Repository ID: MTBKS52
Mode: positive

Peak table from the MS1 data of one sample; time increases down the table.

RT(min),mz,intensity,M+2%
11.26,392.171,1.7e1,-
11.27,287.626,3.4e1,-
11.28,141.960,4.4e1,-
11.28,240.096,3.4e1,-
11.28,523.521,1.7e1,-
11.29,158.962,6.1e1,-
11.29,412.207,5.8e1,-
11.29,143.956,1.8e1,-
11.29,112.519,1.6e1,-
11.30,542.319,4.4e1,-
11.30,184.075,1.8e1,-
11.31,562.270,3.7e1,-
11.31,545.781,3.3e1,-
11.32,563.272,2.6e1,-
11.33,498.303,4.8e1,-
11.33,184.985,2.7e1,-
11.33,1147.470,1.8e1,-
11.33,495.173,1.7e1,-
11.34,596.298,6.3e1,-
11.34,601.249,5.1e1,-
11.34,569.233,2.7e1,-
11.34,1150.529,2.0e1,-
11.35,355.277,5.3e1,-
11.35,529.294,2.0e1,-
11.36,243.207,3.1e1,-
11.36,110.018,2.9e1,-
11.36,535.217,2.7e1,-
11.36,570.251,1.8e1,-
11.37,568.228,4.9e1,-
11.37,141.959,3.3e1,-
11.37,561.376,5.0e1,-
11.38,130.966,2.0e1,-
11.38,286.122,1.9e1,-
11.38,562.373,1.6e1,-
11.39,571.232,2.5e1,-
11.39,309.197,1.6e1,-
11.40,482.317,7.2e1,-
11.40,696.408,3.8e1,-
11.40,263.233,2.7e1,-
11.40,113.015,1.8e1,-
11.40,732.294,1.6e1,-
11.41,111.520,2.8e1,-
11.41,100.508,2.8e1,-
11.41,128.950,2.7e1,-
11.41,158.001,2.0e1,-
11.42,158.960,5.3e1,-
11.42,505.254,6.8e1,-
11.43,139.987,3.0e1,-
11.44,701.376,4.7e1,-
11.44,368.305,2.0e1,-
11.44,143.963,1.9e1,-
11.44,184.985,1.9e1,-
11.44,130.969,1.8e1,-
11.44,702.363,1.6e1,-
11.45,260.200,1.6e1,-
11.46,558.160,5.2e1,-
11.46,293.208,2.7e1,-
11.46,775.413,2.1e1,-
11.47,506.246,3.6e1,-
11.47,300.977,1.8e1,-
11.47,472.252,1.7e1,-
11.47,130.964,1.6e1,-
11.47,501.265,1.6e1,-
11.48,471.141,4.7e1,-
11.48,410.194,3.4e1,-
11.48,528.239,2.7e1,-
11.48,139.984,2.5e1,-
11.48,565.186,1.8e1,-
11.48,955.565,7.9e1,-
11.48,559.164,3.8e1,-
11.48,577.212,2.3e1,-
11.48,1066.412,2.3e1,-
11.48,1039.419,2.2e1,-
11.49,561.174,6.8e1,57
11.49,1065.427,4.5e1,-
11.49,559.171,4.3e1,-
11.49,461.289,3.7e1,-
11.49,533.210,2.3e1,-
11.49,957.554,2.1e1,-
11.50,337.266,5.4e1,-
11.50,500.266,2.7e1,-
11.50,467.119,2.5e1,-
11.50,1035.472,2.4e1,-
11.50,991.467,2.0e1,-
11.51,527.229,8.1e1,-
11.51,1009.497,7.3e1,-
11.51,529.243,5.1e1,-
11.51,471.243,4.8e1,-
11.51,275.201,4.3e1,-
11.51,241.193,4.1e1,-
11.51,534.211,3.9e1,-
11.51,469.117,3.7e1,-
11.51,519.715,2.4e1,-
11.51,541.242,2.1e1,-
11.51,443.169,2.0e1,-
11.51,1078.482,1.9e1,-
11.51,281.087,1.7e1,-
11.52,1067.438,3.6e1,-
11.52,1014.538,2.2e1,-
11.52,113.013,1.7e1,-
